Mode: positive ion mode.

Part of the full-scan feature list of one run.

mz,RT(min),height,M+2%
186.972,0.28,2.4e2,-
186.973,0.43,2.6e2,-
186.979,0.60,1.7e2,-
432.856,0.70,1.8e2,-
110.002,0.73,9.8e2,-
328.895,0.73,6.9e2,22
702.792,0.73,2.6e2,71
414.882,0.73,1.9e2,-
588.811,0.74,1.2e3,31
442.876,0.74,6.8e2,38
572.835,0.74,6.7e2,45
718.769,0.74,4.0e2,39
606.807,0.74,2.2e2,-
592.810,0.74,1.8e2,-
474.828,0.74,2.2e3,12
458.851,0.74,2.1e3,24
344.870,0.74,1.5e3,-
604.790,0.74,8.8e2,-
200.937,0.74,4.9e2,-
478.823,0.74,2.8e2,-
734.749,0.74,2.3e2,-
596.797,0.74,2.2e2,-
198.933,0.75,1.5e3,-
125.982,0.75,9.2e2,-
199.941,0.75,4.8e2,-
239.966,0.75,3.0e2,18
216.950,0.75,2.3e2,-
151.037,0.75,1.8e2,-
214.907,0.76,2.0e3,-
182.961,0.76,7.0e2,-
223.988,0.76,6.1e2,-
111.012,0.76,4.0e2,-
112.008,0.76,3.9e2,-
184.961,0.76,2.8e2,-
183.964,0.76,2.5e2,-
146.167,0.76,2.4e2,-
225.988,0.76,2.4e2,-
218.911,0.76,2.3e2,-
224.989,0.76,2.0e2,-
215.924,0.76,2.0e2,-
128.021,0.76,1.7e2,-
724.731,0.77,2.3e2,-
464.814,0.77,2.2e2,-
334.854,0.77,1.7e2,-
578.798,0.77,1.6e2,-
664.751,0.79,3.1e2,-
536.786,0.79,2.4e2,-
139.914,0.82,1.4e3,-
240.865,0.82,1.1e3,-
341.817,0.82,6.1e2,-
141.914,0.82,2.9e2,-
242.865,0.82,2.6e2,-
792.640,0.82,2.3e2,-
754.675,0.82,2.1e2,-
343.817,0.82,1.9e2,-
404.803,0.83,4.6e2,-
691.686,0.83,2.5e2,-
590.732,0.83,2.4e2,-
101.950,0.83,1.7e2,-
142.977,0.84,1.7e2,-
147.077,0.84,1.6e2,-
104.102,0.85,8.5e2,-
130.049,0.85,2.9e2,-
148.060,0.85,2.4e2,-
219.025,0.85,2.0e2,-
353.084,0.89,2.8e2,-
545.019,0.90,2.4e2,-
645.972,0.90,1.8e2,-
381.073,0.91,2.5e3,16
365.104,0.91,2.8e2,-
444.066,0.91,2.0e2,-
482.031,0.91,1.7e2,-
644.084,0.91,1.7e2,-
527.155,0.91,1.6e2,-
543.131,0.92,1.5e3,15
263.015,0.92,4.0e2,-
513.970,0.92,2.0e2,-
308.090,0.94,5.2e2,-
515.093,0.94,1.6e2,-
277.033,0.96,2.2e2,-
396.054,0.97,2.3e2,28
476.007,0.97,1.9e2,-
196.047,0.98,1.6e2,-
462.032,0.99,1.6e2,-
231.975,1.16,2.5e2,-
236.954,1.16,1.6e2,46
324.969,1.17,3.5e2,47
101.966,1.29,1.6e2,-
118.086,1.30,2.9e2,-
186.980,1.34,1.6e2,-
141.960,1.40,2.5e2,-
143.959,1.42,4.4e2,-
308.085,1.45,1.6e3,-
309.093,1.45,3.6e2,-
179.049,1.45,1.6e2,-
310.088,1.45,1.9e2,-
289.981,1.46,1.6e2,-
186.978,1.51,1.7e2,-
184.986,1.52,2.8e2,-
215.959,1.62,3.0e2,-
